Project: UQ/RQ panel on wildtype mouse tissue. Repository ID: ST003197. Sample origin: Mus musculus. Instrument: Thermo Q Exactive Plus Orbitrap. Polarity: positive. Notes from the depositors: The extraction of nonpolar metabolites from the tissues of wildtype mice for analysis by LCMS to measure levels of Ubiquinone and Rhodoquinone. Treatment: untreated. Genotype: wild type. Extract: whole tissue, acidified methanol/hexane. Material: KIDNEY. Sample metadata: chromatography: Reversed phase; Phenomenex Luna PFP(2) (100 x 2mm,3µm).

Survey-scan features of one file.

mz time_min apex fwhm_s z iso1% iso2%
876.572 11.05 2.2e4 2 - - -
886.530 11.05 1.9e4 7 - - -
902.601 11.05 2.3e4 1 - - -
797.552 11.05 2.8e4 2 - - -
869.468 11.05 1.7e4 2 - - -
859.544 11.06 2.3e4 5 - - -
908.502 11.06 2.0e4 2 - - -
943.487 11.06 2.4e4 3 - - -
840.578 11.06 2.1e4 7 - - -
868.447 11.07 2.0e4 1 - - -
754.561 11.07 3.5e4 3 - - -
747.526 11.07 2.8e4 1 - - -
781.570 11.08 2.0e4 7 - - -
762.478 11.08 6.1e4 7 - - -
797.539 11.08 3.2e4 3 - - -
867.449 11.08 2.4e4 5 - - -
902.572 11.09 2.2e4 4 - - -
770.523 11.09 6.4e4 6 - - -
831.466 11.09 1.9e4 4 - - -
822.444 11.10 2.3e4 1 - - -
730.568 11.10 2.2e4 1 - - -
781.577 11.10 2.3e4 2 - - -
867.467 11.10 2.2e4 1 - - -
912.576 11.10 2.2e4 2 - - -
825.468 11.10 1.8e4 10 - - -
908.496 11.11 1.8e4 2 - - -
773.524 11.11 3.0e4 1 - - -
902.596 11.11 2.3e4 2 - - -
815.547 11.11 3.4e4 4 - - -
802.460 11.11 1.8e4 14 - - -
876.558 11.11 2.6e4 6 - - -
817.579 11.11 2.1e4 1 - - -
770.523 11.12 5.7e4 2 - - -
885.548 11.12 2.5e4 6 - - -
747.526 11.12 3.0e4 4 - - -
860.518 11.13 1.9e4 6 - - -
805.566 11.13 1.7e4 1 - - -
797.527 11.13 3.5e4 14 - - -
874.473 11.13 2.7e4 13 - - -
858.507 11.14 3.4e4 15 - - -
830.565 11.14 2.6e4 6 - - -
859.532 11.14 2.8e4 9 - - -
815.549 11.14 3.7e4 13 - - -
900.580 11.15 2.3e4 2 1 35 -
839.565 11.15 2.5e4 4 - - -
902.596 11.15 2.1e4 1 - - -
882.500 11.15 1.8e4 2 - - -
773.530 11.15 2.9e4 11 - - -
805.573 11.15 2.0e4 1 - - -
804.589 11.16 3.5e4 9 - - -
798.541 11.17 2.2e4 6 - - -
781.576 11.17 2.0e4 3 - - -
848.469 11.17 1.9e4 5 - - -
908.512 11.18 1.9e4 3 - - -
762.478 11.18 5.4e4 2 - - -
886.540 11.18 2.1e4 10 - - -
912.578 11.18 2.0e4 2 1 59 -
739.516 11.19 2.3e4 2 - - -
884.537 11.19 2.1e4 2 - - -
867.458 11.19 2.1e4 3 - - -
830.561 11.19 2.3e4 5 - - -
902.571 11.19 2.1e4 3 - - -
892.512 11.19 2.0e4 6 - - -
890.548 11.20 2.0e4 1 - - -
796.523 11.20 6.2e4 5 - - -
816.705 11.20 2.4e4 15 - - -
747.521 11.21 3.0e4 3 - - -
900.552 11.21 2.1e4 3 - - -
706.561 11.21 1.8e4 2 - - -
902.597 11.21 2.2e4 1 - - -
926.519 11.21 2.0e4 20 - - -
747.575 11.22 3.1e4 7 - - -
883.524 11.22 2.7e4 11 1 81 -
781.572 11.22 2.2e4 5 - - -
830.584 11.22 2.7e4 5 - - -
900.578 11.22 2.1e4 2 - - -
902.573 11.22 2.4e4 1 - - -
824.450 11.23 2.7e4 16 - - -
892.509 11.23 1.8e4 6 - - -
706.557 11.23 1.7e4 1 - - -
817.576 11.24 1.9e4 2 - - -
900.551 11.24 2.0e4 2 - - -
858.496 11.25 2.8e4 1 - - -
840.576 11.25 2.4e4 19 - - -
781.574 11.26 2.5e4 4 - - -
902.589 11.26 2.1e4 2 - - -
867.458 11.26 2.3e4 10 - - -
885.542 11.26 2.3e4 3 - - -
747.523 11.27 3.3e4 3 - - -
900.581 11.27 2.2e4 2 - - -
798.549 11.27 2.0e4 1 - - -
900.562 11.27 2.1e4 2 - - -
770.525 11.28 4.8e4 3 - - -
771.518 11.28 2.4e4 1 - - -
840.570 11.28 2.1e4 1 - - -
796.543 11.28 5.0e4 2 - - -
859.526 11.28 2.9e4 9 - - -
883.521 11.28 2.6e4 4 - - -
876.557 11.28 2.6e4 16 1 64 -
885.551 11.28 2.4e4 7 - - -
882.484 11.28 2.3e4 2 - - -
882.491 11.29 2.5e4 15 - - -
817.590 11.29 1.9e4 4 - - -
912.571 11.29 2.4e4 6 - - -
874.473 11.29 2.3e4 2 - - -
867.476 11.29 1.8e4 3 - - -
885.541 11.31 1.9e4 1 - - -
798.535 11.31 2.2e4 3 - - -
830.561 11.31 1.8e4 2 - - -
902.572 11.31 2.2e4 4 1 50 -
763.489 11.32 2.7e4 7 - - -
796.522 11.33 5.4e4 3 - - -
770.525 11.33 4.0e4 3 - - -
912.574 11.33 2.3e4 3 - - -
788.646 11.33 3.8e4 32 - - -
883.526 11.33 2.5e4 4 - - -
747.575 11.34 3.0e4 5 - - -
884.523 11.34 2.1e4 5 - - -
900.578 11.34 2.1e4 3 - - -
805.569 11.34 2.0e4 7 - - -
798.540 11.35 2.4e4 4 - - -
817.578 11.35 2.3e4 11 - - -
859.526 11.35 3.1e4 5 - - -
874.476 11.36 2.2e4 4 - - -
902.595 11.36 2.1e4 2 - - -
770.544 11.37 4.1e4 3 - - -
882.486 11.37 2.5e4 5 - - -
763.500 11.37 2.0e4 1 - - -
706.542 11.37 1.8e4 2 - - -
798.550 11.38 1.9e4 1 - - -
771.519 11.38 1.9e4 2 - - -
770.538 11.39 4.2e4 3 - - -
720.559 11.39 2.4e4 2 - - -
883.519 11.40 2.5e4 7 - - -
771.503 11.40 2.4e4 1 - - -
902.571 11.40 2.1e4 2 - - -
815.546 11.40 3.8e4 7 - - -
797.524 11.40 3.0e4 7 - - -
720.568 11.40 2.5e4 4 - - -
885.546 11.41 2.2e4 7 - - -
876.562 11.41 2.3e4 7 - - -
856.578 11.41 2.6e4 12 - - -
600.511 11.43 2.2e4 10 - - -
902.570 11.43 1.9e4 3 - - -
900.553 11.43 2.2e4 3 - - -
857.583 11.43 1.7e4 1 - - -
884.526 11.43 2.1e4 5 - - -
763.504 11.44 1.9e4 1 - - -
720.560 11.45 2.4e4 4 - - -
805.556 11.45 1.8e4 3 - - -
771.514 11.45 2.4e4 4 - - -
883.513 11.46 2.7e4 3 - - -
798.537 11.46 2.1e4 5 - - -
781.571 11.46 2.3e4 9 - - -
902.592 11.47 2.0e4 2 - - -
771.501 11.48 2.2e4 2 - - -
781.578 11.49 1.8e4 2 - - -
